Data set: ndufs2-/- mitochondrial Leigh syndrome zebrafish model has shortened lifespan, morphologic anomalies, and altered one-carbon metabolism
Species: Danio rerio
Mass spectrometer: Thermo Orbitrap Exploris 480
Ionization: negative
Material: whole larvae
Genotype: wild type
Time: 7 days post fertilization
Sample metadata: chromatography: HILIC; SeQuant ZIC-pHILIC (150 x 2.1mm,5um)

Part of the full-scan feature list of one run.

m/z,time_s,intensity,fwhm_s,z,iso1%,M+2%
88.004,459,3.9e5,23,-,-,-
880.152,459,3.2e5,7,-,-,-
116.973,459,2.5e5,10,-,-,-
303.090,459,2.0e5,10,-,-,-
787.038,459,1.9e5,6,-,-,-
389.291,459,1.8e5,31,-,-,-
125.007,461,1.4e6,10,-,-,-
999.111,461,8.4e5,7,-,-,-
352.122,461,3.4e5,17,-,-,-
771.064,461,3.3e5,8,-,-,-
206.011,461,2.7e5,6,-,-,-
100.004,461,1.4e5,34,-,-,-
173.082,462,1.8e6,10,-,-,-
403.070,462,8.6e5,14,-,-,-
305.082,462,3.8e5,7,-,-,-
316.035,462,2.9e5,9,-,-,-
1001.107,462,2.8e5,6,-,-,-
1021.094,462,2.6e5,7,-,-,-
402.073,462,2.6e5,9,-,-,-
235.997,462,2.0e5,21,-,-,-
288.975,462,1.6e5,9,-,-,-
912.133,464,7.9e5,6,-,-,-
263.071,464,6.7e5,13,-,-,-
297.244,464,6.0e5,314,-,-,-
407.101,464,4.7e5,9,-,-,-
490.151,464,4.6e5,11,-,-,-
308.033,464,4.1e5,6,-,-,-
294.084,464,3.8e5,14,-,-,-
1037.148,464,3.7e5,7,-,-,-
200.020,464,2.5e5,17,-,-,-
187.109,464,2.1e5,10,-,-,-
823.884,464,2.0e5,13,-,-,-
215.056,464,1.8e5,7,-,-,-
421.080,464,1.7e5,11,-,-,-
138.020,464,1.7e5,46,-,-,-
87.458,464,1.5e5,6,-,-,-
365.136,465,1.2e6,13,1,14,-
377.090,465,1.1e6,10,1,17,36
292.059,465,1.0e6,11,-,-,-
227.202,465,7.8e5,542,-,-,-
270.077,465,5.1e5,9,-,-,-
156.998,465,3.3e5,17,-,-,-
96.976,465,3.2e5,17,-,-,-
255.236,465,3.0e5,7,-,-,-
211.002,465,2.5e5,10,-,-,-
271.228,465,1.9e5,27,-,-,-
207.030,465,1.8e5,7,-,-,-
406.104,465,1.7e5,14,-,-,-
168.990,465,1.6e5,54,-,-,-
323.038,467,1.7e6,10,1,14,9
146.059,467,1.5e6,9,-,-,-
109.041,467,1.4e6,10,-,-,-
377.086,467,1.1e6,19,1,17,35
248.060,467,1.1e6,10,-,-,-
341.109,467,1.1e6,11,-,-,-
227.065,467,9.1e5,11,-,-,-
241.218,467,9.0e5,429,-,-,-
291.132,467,6.7e5,7,-,-,-
928.407,467,5.6e5,16,2,86,-
487.179,467,5.6e5,7,-,-,-
199.002,467,5.4e5,9,-,-,-
240.074,467,4.9e5,10,-,-,-
188.068,467,4.3e5,9,-,-,-
665.070,467,4.2e5,10,-,-,-
969.976,467,4.2e5,19,-,-,-
337.090,467,4.0e5,9,-,-,-
101.072,467,3.9e5,9,-,-,-
243.039,467,3.9e5,7,-,-,-
205.018,467,3.6e5,9,-,-,-
183.036,467,3.4e5,9,-,-,-
257.240,467,3.2e5,11,-,-,-
640.836,467,2.8e5,23,2,87,-
125.036,467,2.7e5,11,-,-,-
84.046,467,2.7e5,9,-,-,-
618.603,467,2.7e5,11,-,-,-
934.115,467,2.5e5,9,-,-,-
342.060,467,2.5e5,6,-,-,-
451.127,467,2.3e5,20,-,-,-
376.094,467,2.1e5,14,-,-,-
282.066,467,2.1e5,7,-,-,-
1196.892,467,1.8e5,7,-,-,-
211.987,467,1.6e5,23,-,-,-
313.114,468,1.4e6,9,-,-,-
698.080,468,1.4e6,11,-,-,-
808.173,468,1.3e6,6,1,22,-
576.032,468,1.1e6,11,1,15,29
809.100,468,9.6e5,10,1,24,-
181.039,468,8.5e5,9,-,-,-
167.044,468,7.1e5,10,-,-,-
793.173,468,6.8e5,9,-,-,-
379.136,468,6.6e5,10,-,-,-
541.052,468,5.8e5,9,-,-,-
319.079,468,5.3e5,7,-,-,-
218.995,468,4.5e5,9,-,-,-
350.103,468,4.4e5,10,-,-,-
329.088,468,4.2e5,7,-,-,-
830.154,468,3.7e5,7,-,-,-
401.131,468,2.9e5,11,-,-,-
331.073,468,2.6e5,16,-,-,-
206.032,468,2.2e5,16,-,-,-
